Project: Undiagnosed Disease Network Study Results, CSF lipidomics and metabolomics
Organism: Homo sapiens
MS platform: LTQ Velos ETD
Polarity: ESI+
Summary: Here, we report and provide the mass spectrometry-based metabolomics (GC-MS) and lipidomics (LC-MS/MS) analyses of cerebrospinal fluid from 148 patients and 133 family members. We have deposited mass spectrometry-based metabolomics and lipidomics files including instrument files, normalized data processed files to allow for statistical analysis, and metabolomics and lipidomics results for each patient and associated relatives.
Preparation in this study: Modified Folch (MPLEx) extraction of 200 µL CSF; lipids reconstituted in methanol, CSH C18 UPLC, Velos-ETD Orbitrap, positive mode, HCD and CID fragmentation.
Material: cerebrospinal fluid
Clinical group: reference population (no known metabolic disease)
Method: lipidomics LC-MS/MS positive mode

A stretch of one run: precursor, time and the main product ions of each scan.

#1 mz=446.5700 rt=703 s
104.0709/9
105.0773/3
128.0824/8
146.0933/4
147.0994/100

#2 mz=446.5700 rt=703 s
147.1167/100

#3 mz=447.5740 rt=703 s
104.0709/8
105.0776/3
128.0824/8
147.0995/100
148.1030/8

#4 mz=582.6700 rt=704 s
339.1676/11
353.1917/13
355.2535/15
377.1901/11
425.2476/11
432.2029/11
453.4184/17
497.0918/25
501.0740/13
519.1787/11
521.6967/12
522.5844/34
523.2632/50
524.5607/71
525.6459/16
526.4052/13
527.2711/11
546.6227/15
547.3776/34
553.2498/16
564.5235/100
565.4830/73

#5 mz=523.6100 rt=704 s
133.0848/5
134.0909/4
162.1115/5
163.0957/5
163.1177/45
164.1020/5
164.1239/60
191.1128/5
192.0968/4
192.1190/5
204.1000/10
205.1063/79
206.1123/100
207.1186/20
223.1392/20
224.1455/45
504.5990/5
505.6057/6

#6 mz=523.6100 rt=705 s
163.1199/4
164.1084/4
205.1210/15
206.1035/18
207.1090/4
223.1605/19
224.1252/42
462.6863/15
491.5823/100
492.3115/3
504.6576/17
505.5763/23

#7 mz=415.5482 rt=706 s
115.0524/100

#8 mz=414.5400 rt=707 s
114.0990/3
115.0498/100

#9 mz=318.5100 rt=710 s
99.1195/46
127.1684/67
141.1407/16
157.0797/61
169.1850/27
181.1761/12
192.1427/16
212.2460/9
215.2278/18
219.0124/14
246.1473/17
246.8485/13
258.2323/26
259.1951/15
271.3177/21
282.1097/16
299.7444/20
301.2564/100
309.8930/16

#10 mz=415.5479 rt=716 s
115.0501/100

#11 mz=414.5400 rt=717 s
104.0709/14
105.0743/3
115.0730/46
128.0824/6
146.0932/100
147.0968/35
148.0978/8

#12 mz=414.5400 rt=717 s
115.1134/100
146.1507/15
147.1478/8

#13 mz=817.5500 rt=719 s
219.1789/7
576.3013/55
632.3334/100
688.4019/26
800.6863/5

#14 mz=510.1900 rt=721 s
237.0805/100
238.0810/32
239.0771/75
313.0965/4

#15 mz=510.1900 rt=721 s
237.1024/13
238.0833/4
239.0707/13
460.3599/6
461.1405/100

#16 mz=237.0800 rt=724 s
109.1490/6
111.0488/4
123.1604/10
151.1956/4
163.1806/4
165.0274/4
177.1388/20
179.1304/24
191.2312/7
194.1699/4
201.1828/5
219.1635/100
220.2007/4

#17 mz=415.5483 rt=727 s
115.0808/100

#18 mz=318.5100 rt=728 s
99.1143/30
105.1287/7
113.1122/12
115.0497/9
125.1264/16
128.0424/9
157.1558/88
183.2104/7
187.1917/16
189.1823/12
191.0684/27
193.0422/11
213.1750/7
237.0528/12
243.1764/19
255.7210/27
258.3042/9
261.1044/9
287.9277/14
295.6931/7
300.3034/39
301.2621/100

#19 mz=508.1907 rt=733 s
175.9482/6
237.0805/100
490.9469/7

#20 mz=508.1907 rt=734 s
237.0409/28
311.0216/5
359.2354/3
423.0897/5
445.2442/3
448.1424/7
449.3047/4
450.3134/3
459.0916/100
489.5013/5
490.3459/13
491.3577/10

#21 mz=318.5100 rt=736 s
109.0948/13
115.0446/12
125.0738/8
149.1604/5
157.1367/65
204.2282/8
213.2208/7
215.2215/12
230.9139/6
233.0435/8
243.1946/12
245.1127/7
258.0648/12
261.2342/7
262.2440/6
271.7645/7
274.2066/7
277.2107/5
283.2279/11
290.2717/5
300.2209/32
301.1692/100

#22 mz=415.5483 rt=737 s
115.0464/100
397.2798/4

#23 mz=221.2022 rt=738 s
109.1119/16
113.1235/5
125.0985/8
147.1393/5
157.1401/4
161.0693/23
162.0596/15
163.1830/23
165.1064/7
175.1365/17
177.0778/13
179.0703/18
193.2338/20
203.2032/100
204.2412/10

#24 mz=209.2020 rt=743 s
123.1376/4
135.1229/8
139.1481/23
149.0562/52
151.1549/24
163.0504/11
165.1721/4
166.1821/4
167.0806/39
177.0706/5
190.1960/4
191.1209/100
206.2212/4

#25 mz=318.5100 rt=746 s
95.0879/50
97.0535/13
98.9892/24
101.1183/7
109.1332/13
124.9528/6
140.9990/7
143.0536/17
153.1258/5
157.0330/44
169.1355/8
170.2180/6
203.1107/13
233.0796/8
236.7769/7
243.1589/8
255.1732/13
260.0118/8
277.3276/5
283.0350/11
300.0719/17
301.1340/100

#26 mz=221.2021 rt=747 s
97.0476/4
125.0717/4
133.1335/8
137.1746/7
161.1970/20
162.0331/6
165.1189/14
175.1868/22
177.1723/12
179.1182/19
189.1278/6
203.1081/100
204.1545/5

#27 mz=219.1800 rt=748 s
57.0588/16
82.9637/12
105.1394/5
107.1225/16
113.1016/3
119.1416/6
121.1595/11
157.1870/6
159.0244/24
161.1957/30
162.0421/6
163.1152/58
175.2222/25
176.1550/6
177.1674/56
178.0169/7
191.0577/17
201.1761/100
202.2021/12

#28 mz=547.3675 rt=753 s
184.1297/5
210.1914/8
237.2759/5
267.2339/5
281.2218/7
313.2489/4
403.3341/4
417.2729/11
459.3026/9
471.5333/5
473.1740/5
486.4900/6
487.2833/20
489.2651/21
499.3511/6
503.1149/8
505.4385/5
515.4990/8
529.3546/100
530.4872/90
538.2350/5
538.8885/5

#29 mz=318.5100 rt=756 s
79.1095/6
99.0600/18
101.0213/5
109.1355/6
133.0168/8
137.1341/6
141.1439/4
157.1016/41
159.1253/4
165.1310/5
178.1619/6
183.2253/5
243.1573/6
259.2027/6
260.3023/4
274.1780/7
275.1945/4
276.3307/6
283.1506/18
286.1473/4
300.2021/19
301.1743/100

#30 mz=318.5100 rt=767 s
99.1339/21
109.1232/15
123.1333/8
125.1565/8
137.1519/7
143.1291/9
145.1333/5
157.0401/44
169.1901/20
183.1039/8
199.1873/4
203.0925/5
237.0938/4
258.2176/4
259.0516/11
273.2875/4
277.2184/8
283.0262/9
290.2621/4
291.1720/4
300.1305/34
301.1659/100

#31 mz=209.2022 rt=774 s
121.1414/5
124.1629/10
135.1315/18
137.0648/7
139.1506/24
149.1213/45
151.0800/16
167.1843/31
182.2153/38
191.1503/100

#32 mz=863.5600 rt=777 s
219.1447/37
359.3272/11
367.2573/12
564.2347/100
648.5842/12
733.4940/21
743.7350/12
776.1379/14
778.5229/44
779.3932/12
781.9136/23
791.5542/25
800.0197/15
803.5576/66
805.5562/13
807.5085/12
819.1553/16
821.2231/11
827.5818/20
833.1724/12
845.5704/51
846.6747/36

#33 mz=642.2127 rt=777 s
107.9733/16
162.9799/18
174.8124/14
222.7868/16
223.0256/14
223.0650/17
237.0814/46
281.0518/38
309.6827/17
355.0710/100
420.1386/17
434.7213/15
458.0608/17
464.7715/16

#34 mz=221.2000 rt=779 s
109.1411/7
111.1411/10
119.1467/6
123.0143/11
125.0969/6
133.0918/12
136.1277/12
161.1871/27
163.1269/32
164.1526/8
165.1105/10
175.1784/27
177.2139/15
179.2012/21
193.1258/8
203.1615/100
204.1536/23

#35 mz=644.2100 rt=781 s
223.0489/7
224.1566/4
225.1668/5
355.1705/5
356.1333/5
357.1747/12
371.2029/11
372.1832/7
373.0936/27
445.1659/6
447.1600/15
459.3076/4
513.6890/3
579.1500/4
584.1804/7
586.3785/5
595.0874/100
595.7150/3
608.6827/6
609.3489/17
626.3485/16
627.4790/31

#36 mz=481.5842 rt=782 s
120.0425/4
121.0798/25
181.0923/100
448.5481/18
463.4781/5

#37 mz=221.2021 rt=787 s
109.1402/6
121.0829/8
123.0629/5
125.1599/5
133.1394/5
150.9490/5
161.1893/19
162.1356/12
163.1809/18
165.1653/10
203.2286/100
204.1739/5

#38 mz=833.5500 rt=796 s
299.0078/100
355.1056/28
489.1592/53
505.1474/28
519.2201/19
533.2290/37
535.4914/16
545.3150/17
551.3862/16
563.2186/19
573.4848/19
591.4583/47
607.2689/46
625.3175/33
689.4980/44
702.9729/19
748.3925/31
749.1204/22
773.4499/30
775.3423/21
815.4957/65
816.6695/51

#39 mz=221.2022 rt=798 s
109.1443/7
111.1482/7
121.1377/4
125.0129/9
137.1706/6
151.1335/4
156.9869/4
161.1797/13
161.9920/4
163.0541/12
175.2184/20
177.0884/8
193.1318/7
203.1626/100
204.0322/10

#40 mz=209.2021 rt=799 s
99.0468/3
113.0893/8
124.1624/13
133.1629/3
139.1807/21
149.0428/47
151.1905/11
152.1582/19
153.1461/9
163.1783/6
167.1924/26
173.1368/4
191.0854/100

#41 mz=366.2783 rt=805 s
89.0523/4
121.0162/100
211.1730/26
229.2337/15
348.1447/5

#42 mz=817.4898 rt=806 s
282.9859/100
535.5147/29
557.4828/27
575.5226/5
799.5424/3

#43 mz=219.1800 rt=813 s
107.1235/5
125.0735/5
133.1732/8
149.1206/16
159.0545/100
160.1597/20
161.2111/41
162.1594/15
163.2030/25
173.1621/4
177.1488/44
178.0206/30
183.1309/6
201.1970/96
202.1031/10
203.2391/7

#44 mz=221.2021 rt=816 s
111.0561/6
121.1349/6
123.1591/6
151.1504/5
161.1685/33
163.1988/12
164.1219/6
165.1881/14
179.1893/14
193.1893/11
203.1538/100
204.2104/15

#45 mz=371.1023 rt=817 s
149.0461/4
267.0000/49
268.9794/4
281.0521/9
285.0108/100
299.0633/6
355.0711/75

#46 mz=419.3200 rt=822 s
71.0693/5
85.1156/19
127.0896/60
141.1491/5
148.9997/19
261.1934/9
275.1616/100
289.2286/9
293.1872/24
401.3168/10
402.2492/3

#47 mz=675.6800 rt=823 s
128.0027/3
184.0744/100
185.0780/25
186.0783/10
228.8664/3
321.3193/8
338.3438/19
584.9998/3
594.9112/4

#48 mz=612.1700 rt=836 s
475.0104/8
563.0735/38
579.0800/24
594.4942/12
595.1205/100

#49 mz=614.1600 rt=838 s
477.1009/4
565.0744/31
581.0644/19
595.6915/4
597.1216/100

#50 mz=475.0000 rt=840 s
155.1783/6
325.2289/9
345.2409/10
363.3036/7
387.3678/19
389.2823/8
401.2831/13
412.1147/8
415.2789/33
417.0581/34
418.2319/16
419.2734/28
431.1761/14
439.2751/15
440.3631/10
443.4483/7
456.3548/33
457.3392/100
458.4052/14
459.1128/16
460.1013/7
466.0664/6

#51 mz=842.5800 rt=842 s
598.5603/11
616.4232/7
624.3738/5
692.4036/12
709.4224/8
712.3990/8
752.6802/7
754.6277/7
756.2798/5
757.1997/9
767.7446/6
768.4990/5
782.5988/7
783.8821/20
784.6680/25
786.4917/9
796.3651/6
806.3044/6
807.3560/16
810.5778/6
824.5698/29
842.5872/100

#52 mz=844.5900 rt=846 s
315.0939/9
349.1823/8
408.2968/22
443.4046/11
485.1069/26
526.8693/11
582.4874/13
626.3670/19
644.3974/31
712.3584/9
714.6425/10
732.4725/11
743.5631/15
759.7231/15
784.5256/15
787.5258/10
788.6223/100
799.0433/22
808.6333/11
809.5955/11
825.7347/10
826.7306/29

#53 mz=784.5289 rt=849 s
219.2756/6
401.3326/10
436.5140/18
437.3333/11
457.4858/6
524.5469/7
565.4688/6
566.4025/35
611.3016/6
654.5200/9
672.3971/11
699.2661/20
707.6874/13
708.5801/6
723.7042/6
724.4619/27
726.5282/13
728.5446/16
766.6183/18
767.6068/22
769.5593/12
784.5320/100

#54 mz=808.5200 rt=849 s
152.0075/10
153.0111/1
219.1753/5
220.1787/3
241.1575/5
242.1609/3
370.1756/18
371.1787/18
372.1813/5
588.3439/5
589.3466/14
590.3500/9
808.5176/100

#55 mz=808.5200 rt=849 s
241.1427/1
370.2127/7
371.1906/6
372.2000/2
588.4119/7
589.3954/20
590.3964/10
808.5179/100

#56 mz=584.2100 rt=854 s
237.0804/100
238.0809/32
239.0770/55
311.0992/5
313.0965/6

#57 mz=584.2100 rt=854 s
237.0941/16
238.1051/5
239.1063/11
373.1765/4
534.3607/10
535.1906/100

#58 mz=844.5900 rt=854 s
251.2761/27
355.1530/28
390.3524/32
406.2808/46
408.3297/68
409.1130/33
483.3401/29
582.0668/58
612.3513/28
626.2292/100
629.9494/27
644.3061/77
655.7644/48
684.9048/31
702.2955/29
707.9542/41
759.1993/43
778.2165/28
784.2399/48
785.4781/40
826.7070/80
827.7899/30

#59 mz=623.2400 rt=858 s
157.0359/8
171.0842/8
239.1803/9
293.2922/6
313.2484/58
367.2978/13
379.2835/6
395.1205/6
437.0544/8
491.4008/6
493.4706/9
533.4461/10
535.3818/11
541.3125/7
563.2912/29
565.3130/19
567.3491/19
575.6825/12
576.9163/100
577.9546/8
605.3616/53
614.9911/25

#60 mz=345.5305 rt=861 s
123.0832/21
183.1698/25
197.1191/13
211.0222/11
213.0797/18
227.1703/21
233.2526/12
243.2143/17
245.1413/11
261.1106/26
263.1567/18
271.1848/76
285.1147/34
286.3401/20
287.2784/23
299.0460/21
301.2127/34
309.3301/28
310.2202/12
327.1870/72
328.1597/100
329.2060/51

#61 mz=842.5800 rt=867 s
588.8409/25
680.4222/20
693.3066/36
712.5890/20
743.7199/23
757.2623/41
758.2186/31
760.1973/30
782.3603/78
783.5175/98
784.6013/55
793.2202/48
795.7301/20
796.8165/53
798.2010/38
799.2317/25
807.0208/24
811.1438/24
824.4373/100
825.3080/32
827.4075/27
833.6400/20

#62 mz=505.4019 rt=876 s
101.0604/32
120.9671/37
133.9942/29
146.9995/27
179.8820/26
221.1337/28
347.7257/39
385.2767/100
397.7756/27
407.2609/61
480.4371/26

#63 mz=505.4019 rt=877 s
370.3967/6
375.2330/8
405.3068/6
407.2484/55
408.2932/9
417.3304/14
420.2477/7
421.0924/13
423.0504/7
431.3100/8
443.0664/8
445.3534/34
447.3751/25
452.5066/6
459.3694/7
461.0743/9
462.3725/9
473.4908/12
487.3347/99
488.3217/39
496.8846/100
497.6777/10
